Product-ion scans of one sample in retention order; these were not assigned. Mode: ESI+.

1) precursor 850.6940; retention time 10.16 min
295.069/123
533.322/40
547.349/238
785.609/124
799.630/617
815.663/999
817.658/56
833.672/148
850.696/624

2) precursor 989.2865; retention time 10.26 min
266.999/98
281.051/239
341.017/242
355.070/739
371.101/723
372.102/88
429.089/382
445.120/388
503.108/101
989.285/999

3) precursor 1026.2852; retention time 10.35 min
266.998/90
281.051/202
341.018/204
355.070/649
371.101/637
372.101/81
429.090/352
445.121/367
503.108/93
1026.295/999

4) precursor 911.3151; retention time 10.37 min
605.841/14
606.848/167
607.849/233
608.860/165
609.866/126
610.873/119
611.879/86
612.885/47
613.888/16
911.309/999

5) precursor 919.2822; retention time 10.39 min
612.889/129
613.891/781
614.895/999
615.904/197

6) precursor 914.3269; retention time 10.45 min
608.860/55
609.866/450
610.873/494
611.878/405
612.885/246
613.891/110
914.326/999

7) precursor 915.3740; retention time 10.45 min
609.866/140
610.872/952
611.878/999
612.885/752
613.891/326
614.896/49

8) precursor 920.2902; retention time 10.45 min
613.892/388
614.896/893
615.899/999
616.900/57

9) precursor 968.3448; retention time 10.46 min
69.046/120
71.059/29
873.329/118
908.335/495
968.356/999

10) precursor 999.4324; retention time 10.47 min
101.105/22
102.129/129
612.879/72
613.896/45
613.922/18
614.882/54
917.264/136
917.311/94
939.627/56
999.423/999

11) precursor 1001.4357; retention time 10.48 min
102.128/143
612.878/21
916.262/128
919.286/340
920.263/31
920.293/18
957.238/24
957.266/18
966.654/22
1001.440/999

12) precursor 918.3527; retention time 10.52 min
612.886/105
613.892/740
614.898/109
918.352/999

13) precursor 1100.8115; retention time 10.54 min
281.050/119
341.017/129
355.069/392
356.070/84
371.101/411
372.102/87
429.088/221
445.120/222
446.122/65
1100.812/999

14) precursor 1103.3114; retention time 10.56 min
355.069/160
356.072/88
357.068/84
371.102/151
372.101/90
373.101/83
429.087/84
445.120/77
447.117/58
1103.306/999

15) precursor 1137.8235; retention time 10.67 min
281.050/123
341.017/117
355.070/363
356.071/80
371.100/375
372.102/89
429.089/192
445.118/228
859.765/111
1137.822/999

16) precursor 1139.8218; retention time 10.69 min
355.070/176
356.071/92
357.071/77
371.100/191
372.100/99
373.100/72
429.088/98
430.086/65
445.117/91
1139.820/999

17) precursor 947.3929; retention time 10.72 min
610.863/40
610.889/51
611.864/60
642.928/131
643.932/176
644.932/39
644.957/33
645.942/32
887.769/31
947.389/999

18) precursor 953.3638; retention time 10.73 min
621.286/53
622.291/54
647.950/43
846.548/236
846.582/49
876.598/128
906.644/46
906.680/31
936.682/39
953.350/999

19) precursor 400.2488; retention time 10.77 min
88.112/999
238.951/50
301.154/47
311.296/106
339.952/84
340.353/45
341.077/57
382.305/42
400.248/692

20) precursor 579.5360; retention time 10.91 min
301.141/950
579.535/999

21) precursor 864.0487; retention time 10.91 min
564.541/297
579.514/200
579.545/240
683.164/261
743.460/136
744.618/999
804.466/567
828.438/216
846.790/218
846.895/145

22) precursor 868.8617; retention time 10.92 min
579.536/354
580.539/919
581.542/999

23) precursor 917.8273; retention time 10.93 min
69.046/99
612.889/114
613.894/748
614.895/85
827.648/61
857.708/84
857.825/97
899.740/70
899.763/64
917.825/999

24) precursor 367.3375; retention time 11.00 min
88.112/999
89.115/331
367.337/93

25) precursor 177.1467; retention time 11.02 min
59.051/999
98.975/592
101.095/238
119.026/170
149.024/339
158.998/166
159.031/188
159.080/80
160.110/96
161.103/84

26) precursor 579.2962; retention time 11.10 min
301.140/999
579.290/174

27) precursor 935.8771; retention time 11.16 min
59.062/47
205.088/26
279.159/103
280.164/35
828.675/53
858.706/18
900.750/34
900.785/18
918.778/22
935.879/999

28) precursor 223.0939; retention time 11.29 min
103.953/65
121.028/81
121.956/273
139.967/299
149.022/999
163.967/228
164.954/105
177.053/227
181.978/628
223.093/164

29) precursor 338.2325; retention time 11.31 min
59.062/999
60.065/138
60.082/173
149.022/65
279.159/56
303.306/45
321.322/42

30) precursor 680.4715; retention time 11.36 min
495.267/172
551.327/188
607.390/286
663.454/999

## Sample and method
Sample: method: QTOF positive mode; run type: standard; material: lipid standards
Dataset: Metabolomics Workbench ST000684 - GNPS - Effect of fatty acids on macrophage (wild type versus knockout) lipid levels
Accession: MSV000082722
